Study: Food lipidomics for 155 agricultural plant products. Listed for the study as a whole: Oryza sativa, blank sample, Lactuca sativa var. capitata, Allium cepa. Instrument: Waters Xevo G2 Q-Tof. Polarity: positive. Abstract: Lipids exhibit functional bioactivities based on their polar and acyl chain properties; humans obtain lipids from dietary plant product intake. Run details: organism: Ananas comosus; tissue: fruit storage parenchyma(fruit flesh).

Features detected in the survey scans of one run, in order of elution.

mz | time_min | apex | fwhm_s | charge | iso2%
428.381 | 12.06 | 4.4e2 | 2 | - | -
199.169 | 12.07 | 3.8e2 | 1 | - | -
114.090 | 12.07 | 3.3e2 | 2 | - | -
183.152 | 12.07 | 3.0e2 | 2 | - | -
219.178 | 12.08 | 3.7e2 | 2 | - | -
338.341 | 12.09 | 4.6e2 | 2 | - | -
436.347 | 12.09 | 2.9e2 | 2 | - | -
158.154 | 12.09 | 3.8e2 | 2 | - | -
151.125 | 12.11 | 5.1e2 | 7 | - | -
114.093 | 12.11 | 4.5e2 | 9 | - | -
1243.192 | 12.11 | 4.2e2 | 2 | - | -
137.109 | 12.11 | 2.9e2 | 2 | - | -
128.108 | 12.11 | 5.8e2 | 3 | - | -
171.151 | 12.11 | 5.0e2 | 2 | - | -
147.936 | 12.12 | 1.0e3 | 2 | - | -
139.123 | 12.12 | 7.5e2 | 1 | - | -
338.346 | 12.12 | 3.7e2 | 1 | - | -
427.376 | 12.12 | 5.8e2 | 3 | - | -
301.218 | 12.12 | 5.8e2 | 4 | - | -
128.105 | 12.13 | 3.6e2 | 2 | - | -
167.036 | 12.13 | 4.9e2 | 2 | - | -
129.102 | 12.14 | 4.9e2 | 8 | - | -
1243.162 | 12.15 | 5.1e2 | 2 | - | -
190.947 | 12.15 | 3.0e2 | 2 | - | -
183.147 | 12.16 | 5.4e2 | 4 | - | -
796.744 | 12.16 | 2.9e2 | 3 | - | -
149.025 | 12.16 | 9.0e2 | 2 | - | -
137.110 | 12.16 | 5.1e2 | 2 | - | -
167.031 | 12.17 | 9.3e2 | 2 | - | -
190.959 | 12.17 | 8.8e2 | 8 | - | -
427.379 | 12.17 | 7.9e2 | 2 | - | -
409.379 | 12.17 | 5.3e2 | 2 | - | -
392.283 | 12.17 | 5.2e2 | 5 | - | -
207.163 | 12.17 | 4.0e2 | 1 | - | -
190.957 | 12.18 | 9.2e2 | 3 | - | -
151.122 | 12.18 | 3.7e2 | 3 | - | -
237.179 | 12.18 | 3.1e2 | 2 | - | -
436.347 | 12.18 | 2.9e2 | 2 | - | -
129.100 | 12.18 | 3.1e2 | 1 | - | -
158.153 | 12.19 | 3.0e2 | 7 | - | -
714.510 | 12.19 | 2.8e2 | 3 | - | -
128.108 | 12.19 | 4.8e2 | 4 | - | -
155.115 | 12.19 | 5.6e2 | 2 | - | -
149.021 | 12.20 | 8.3e2 | 4 | - | -
171.145 | 12.20 | 4.3e2 | 3 | - | -
217.107 | 12.21 | 4.8e2 | 1 | - | -
169.133 | 12.21 | 1.0e3 | 5 | - | -
982.780 | 12.21 | 3.0e2 | 3 | - | -
981.277 | 12.22 | 8.8e2 | 2 | - | -
206.158 | 12.22 | 4.8e2 | 1 | - | -
129.104 | 12.22 | 4.9e2 | 2 | - | -
199.169 | 12.22 | 4.8e2 | 2 | - | -
981.763 | 12.24 | 3.6e2 | 2 | 2 | -
450.350 | 12.24 | 2.7e2 | 2 | - | -
427.374 | 12.24 | 8.3e2 | 3 | - | -
125.107 | 12.25 | 6.6e2 | 3 | - | -
301.214 | 12.25 | 4.2e2 | 3 | - | -
692.527 | 12.25 | 5.0e2 | 4 | - | -
129.102 | 12.25 | 3.8e2 | 2 | - | -
142.123 | 12.25 | 2.7e2 | 1 | - | -
149.025 | 12.26 | 1.0e3 | 10 | - | -
279.156 | 12.26 | 4.9e2 | 2 | - | -
155.116 | 12.26 | 5.4e2 | 2 | - | -
982.766 | 12.27 | 7.8e2 | 3 | - | -
171.148 | 12.27 | 6.1e2 | 3 | - | -
980.253 | 12.27 | 5.9e2 | 2 | - | -
301.228 | 12.27 | 2.7e2 | 3 | - | -
981.775 | 12.27 | 6.8e2 | 4 | - | -
128.104 | 12.27 | 2.8e2 | 2 | - | -
114.093 | 12.28 | 4.5e2 | 3 | - | -
285.223 | 12.28 | 4.3e2 | 2 | - | -
183.154 | 12.28 | 4.2e2 | 8 | - | -
169.137 | 12.29 | 6.5e2 | 2 | - | -
199.172 | 12.29 | 5.0e2 | 1 | - | -
190.954 | 12.29 | 4.5e2 | 2 | - | -
183.148 | 12.29 | 4.4e2 | 2 | - | -
419.315 | 12.29 | 3.0e2 | 2 | - | -
207.164 | 12.29 | 3.0e2 | 2 | - | -
128.109 | 12.30 | 5.2e2 | 9 | - | -
981.243 | 12.30 | 6.9e2 | 2 | - | -
171.152 | 12.30 | 4.2e2 | 2 | - | -
209.079 | 12.30 | 2.7e2 | 2 | - | -
981.280 | 12.31 | 9.5e2 | 6 | - | -
207.152 | 12.31 | 7.4e2 | 1 | - | -
983.263 | 12.32 | 5.3e2 | 4 | - | -
167.037 | 12.32 | 4.6e2 | 3 | - | -
982.279 | 12.32 | 5.7e2 | 4 | 2 | -
970.922 | 12.32 | 4.3e2 | 4 | - | -
301.211 | 12.32 | 4.3e2 | 2 | - | -
427.380 | 12.33 | 5.6e2 | 3 | - | -
980.266 | 12.33 | 3.6e2 | 5 | - | -
279.163 | 12.33 | 3.3e2 | 3 | - | -
183.144 | 12.34 | 5.3e2 | 3 | - | -
980.781 | 12.34 | 4.2e2 | 2 | - | -
139.127 | 12.35 | 4.0e2 | 5 | - | -
125.110 | 12.35 | 4.0e2 | 4 | - | -
980.759 | 12.35 | 5.6e2 | 3 | - | -
338.343 | 12.36 | 4.9e2 | 3 | - | -
169.134 | 12.37 | 9.7e2 | 4 | - | -
996.953 | 12.37 | 3.3e2 | 2 | - | -
